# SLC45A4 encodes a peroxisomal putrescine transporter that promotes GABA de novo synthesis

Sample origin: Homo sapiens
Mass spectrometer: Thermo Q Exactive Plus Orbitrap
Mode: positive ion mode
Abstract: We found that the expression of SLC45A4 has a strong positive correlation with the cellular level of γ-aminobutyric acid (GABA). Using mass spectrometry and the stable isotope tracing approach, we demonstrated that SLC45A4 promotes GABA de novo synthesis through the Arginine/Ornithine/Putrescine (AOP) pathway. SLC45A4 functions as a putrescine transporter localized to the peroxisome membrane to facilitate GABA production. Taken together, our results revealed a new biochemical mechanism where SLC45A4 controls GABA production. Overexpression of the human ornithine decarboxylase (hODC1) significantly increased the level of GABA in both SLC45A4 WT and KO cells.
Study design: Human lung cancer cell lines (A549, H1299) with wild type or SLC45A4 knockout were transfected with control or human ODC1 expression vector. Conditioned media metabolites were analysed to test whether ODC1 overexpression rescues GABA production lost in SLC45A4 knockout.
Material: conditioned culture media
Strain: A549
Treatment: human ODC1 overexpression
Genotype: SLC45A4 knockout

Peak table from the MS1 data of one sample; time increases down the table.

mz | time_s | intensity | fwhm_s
87.092 | 3 | 2.6e5 | 4
90.092 | 13 | 1.4e5 | 27
578.905 | 19 | 1.0e5 | 1
578.906 | 21 | 2.3e5 | 1
552.910 | 21 | 2.0e5 | 1
569.937 | 21 | 1.3e5 | 1
552.910 | 23 | 2.6e5 | 1
569.937 | 23 | 1.9e5 | 1
569.937 | 27 | 2.5e5 | 2
597.912 | 27 | 1.5e5 | 2
614.939 | 27 | 1.4e5 | 2
535.883 | 27 | 1.2e5 | 2
214.988 | 27 | 1.0e5 | 8
619.882 | 27 | 4.8e4 | 3
578.906 | 31 | 3.0e5 | 1
597.912 | 42 | 3.0e5 | 3
614.938 | 42 | 2.8e5 | 2
535.883 | 42 | 1.9e5 | 3
576.910 | 42 | 1.5e5 | 3
214.988 | 42 | 1.4e5 | 5
588.959 | 42 | 1.1e5 | 2
595.935 | 42 | 9.4e4 | 6
619.882 | 42 | 8.9e4 | 3
597.912 | 46 | 2.8e5 | 2
538.881 | 46 | 1.7e5 | 2
576.910 | 46 | 1.3e5 | 2
256.014 | 46 | 5.7e4 | 10
614.939 | 52 | 2.6e5 | 8
535.883 | 52 | 2.0e5 | 5
612.941 | 52 | 4.8e4 | 5
555.890 | 52 | 4.7e4 | 4
496.304 | 52 | 4.3e4 | 5
276.003 | 52 | 4.1e4 | 29
539.883 | 53 | 4.0e4 | 8
610.932 | 54 | 5.0e4 | 8
214.988 | 61 | 2.3e5 | 3
595.933 | 61 | 2.1e5 | 2
588.959 | 61 | 1.8e5 | 4
619.882 | 61 | 1.7e5 | 4
550.914 | 61 | 1.1e5 | 2
591.937 | 61 | 1.1e5 | 2
574.912 | 61 | 1.1e5 | 1
555.890 | 61 | 1.0e5 | 2
612.941 | 61 | 9.7e4 | 2
610.932 | 61 | 9.5e4 | 1
540.890 | 61 | 8.9e4 | 2
256.014 | 61 | 7.9e4 | 5
595.913 | 61 | 6.3e4 | 2
512.895 | 61 | 6.0e4 | 2
577.872 | 61 | 5.2e4 | 2
573.911 | 62 | 6.2e4 | 2
650.396 | 63 | 4.8e4 | 51
242.100 | 64 | 4.1e4 | 67
595.935 | 66 | 2.4e5 | 1
588.959 | 66 | 2.0e5 | 4
619.882 | 66 | 1.9e5 | 4
574.912 | 66 | 1.6e5 | 2
550.914 | 66 | 1.5e5 | 2
612.941 | 66 | 9.5e4 | 2
567.942 | 66 | 7.7e4 | 5
573.911 | 66 | 6.6e4 | 5
595.912 | 66 | 6.1e4 | 6
478.860 | 66 | 5.9e4 | 6
495.868 | 66 | 4.8e4 | 5
214.988 | 66 | 2.2e5 | 4
555.890 | 66 | 9.8e4 | 6
428.300 | 69 | 9.3e4 | 11
413.266 | 69 | 4.6e4 | 4
444.379 | 69 | 1.8e5 | 7
408.308 | 69 | 8.5e4 | 7
162.907 | 69 | 6.2e4 | 55
801.552 | 69 | 5.1e4 | 5
472.327 | 69 | 5.1e4 | 4
473.317 | 69 | 4.7e4 | 4
508.319 | 70 | 7.6e4 | 7
543.343 | 70 | 5.4e4 | 3
493.329 | 70 | 4.2e4 | 3
226.180 | 70 | 2.7e5 | 12
502.317 | 70 | 9.5e4 | 6
384.347 | 70 | 7.2e4 | 6
490.344 | 70 | 6.4e4 | 4
491.292 | 70 | 6.2e4 | 5
744.510 | 70 | 5.4e4 | 5
802.554 | 70 | 4.8e4 | 5
244.191 | 71 | 1.7e5 | 8
250.119 | 71 | 4.4e4 | 3
341.316 | 71 | 1.1e5 | 5
422.347 | 71 | 1.0e5 | 6
209.154 | 71 | 8.2e4 | 9
487.297 | 71 | 7.9e4 | 9
302.196 | 71 | 7.5e4 | 11
422.321 | 71 | 1.9e5 | 5
361.234 | 71 | 1.3e5 | 4
383.279 | 71 | 1.2e5 | 5
350.326 | 71 | 1.1e5 | 8
378.321 | 71 | 8.2e4 | 6
414.321 | 71 | 8.0e4 | 7
227.200 | 71 | 7.1e4 | 9
466.374 | 71 | 6.8e4 | 6
395.320 | 71 | 5.7e4 | 3
370.295 | 71 | 5.5e4 | 3
408.369 | 71 | 4.7e4 | 4
350.290 | 72 | 2.0e5 | 7
397.306 | 72 | 7.9e4 | 7
854.577 | 72 | 5.8e4 | 4
496.421 | 72 | 5.6e4 | 6
227.128 | 72 | 5.6e4 | 9
405.261 | 72 | 2.0e5 | 5
492.324 | 72 | 1.7e5 | 7
427.304 | 72 | 6.8e4 | 4
380.337 | 72 | 6.4e4 | 7
275.110 | 72 | 5.0e4 | 71
414.215 | 72 | 5.0e4 | 3
407.302 | 72 | 2.1e5 | 5
768.538 | 72 | 1.7e5 | 4
502.374 | 72 | 1.4e5 | 5
458.347 | 72 | 1.3e5 | 5
355.246 | 72 | 9.5e4 | 6
468.390 | 72 | 8.5e4 | 6
810.550 | 72 | 7.5e4 | 6
402.312 | 72 | 7.3e4 | 5
766.525 | 72 | 7.0e4 | 7
556.442 | 72 | 6.9e4 | 5
441.332 | 72 | 6.5e4 | 4
496.347 | 72 | 6.4e4 | 6
540.374 | 72 | 5.3e4 | 3
428.337 | 72 | 4.9e4 | 4
745.012 | 72 | 4.8e4 | 4
399.271 | 72 | 4.5e4 | 3
267.172 | 72 | 4.3e4 | 18
394.316 | 72 | 2.5e5 | 6
438.343 | 72 | 1.9e5 | 6
460.269 | 72 | 1.7e5 | 6
482.369 | 72 | 1.6e5 | 6
449.349 | 72 | 1.5e5 | 6
546.400 | 72 | 1.3e5 | 5
570.421 | 72 | 1.3e5 | 5
663.453 | 72 | 1.3e5 | 7
482.405 | 72 | 1.1e5 | 6
394.353 | 72 | 1.1e5 | 7
526.431 | 72 | 9.3e4 | 6
678.478 | 72 | 7.9e4 | 5
336.311 | 72 | 6.7e4 | 6
832.562 | 72 | 6.5e4 | 5
452.321 | 72 | 6.3e4 | 6
581.366 | 72 | 6.3e4 | 3
352.321 | 72 | 5.1e4 | 4
91.055 | 72 | 4.8e4 | 8
540.447 | 72 | 4.7e4 | 3
642.479 | 72 | 4.5e4 | 3
449.287 | 73 | 2.0e5 | 4
721.506 | 73 | 1.6e5 | 9
614.447 | 73 | 1.3e5 | 5
658.473 | 73 | 1.3e5 | 6
438.379 | 73 | 1.3e5 | 8
526.395 | 73 | 1.2e5 | 5
798.548 | 73 | 1.2e5 | 5
590.426 | 73 | 1.1e5 | 5
453.168 | 73 | 1.0e5 | 4
790.552 | 73 | 9.5e4 | 5
634.453 | 73 | 9.0e4 | 5
742.495 | 73 | 8.9e4 | 5
424.363 | 73 | 8.3e4 | 8
788.536 | 73 | 7.9e4 | 6
537.340 | 73 | 7.6e4 | 5
830.547 | 73 | 7.4e4 | 5
510.400 | 73 | 6.9e4 | 3
420.332 | 73 | 6.7e4 | 5
570.457 | 73 | 5.9e4 | 6
352.306 | 73 | 5.2e4 | 5
614.483 | 73 | 4.8e4 | 3
410.348 | 73 | 4.6e4 | 2
554.426 | 73 | 4.5e4 | 4
459.249 | 73 | 4.1e4 | 2
493.313 | 73 | 1.5e5 | 5
702.499 | 73 | 1.3e5 | 5
454.291 | 73 | 7.2e4 | 3
446.254 | 73 | 6.8e4 | 5
396.332 | 73 | 5.1e4 | 2
301.056 | 73 | 4.5e4 | 7
382.316 | 73 | 4.2e4 | 2
885.597 | 73 | 8.1e4 | 6
512.416 | 73 | 7.2e4 | 7
654.443 | 73 | 7.1e4 | 3
698.469 | 73 | 6.8e4 | 5
722.507 | 74 | 1.3e5 | 7
615.452 | 74 | 7.5e4 | 5
667.472 | 74 | 7.1e4 | 4
834.578 | 74 | 6.2e4 | 4
326.378 | 74 | 5.9e4 | 3
357.147 | 74 | 4.9e4 | 2
287.100 | 74 | 4.5e4 | 5
230.140 | 74 | 4.1e4 | 7
535.883 | 74 | 2.9e5 | 2
451.314 | 74 | 2.5e5 | 5
595.934 | 74 | 2.2e5 | 2
429.301 | 74 | 1.3e5 | 4
746.526 | 74 | 1.2e5 | 5
786.521 | 74 | 1.0e5 | 5
580.910 | 74 | 7.8e4 | 1
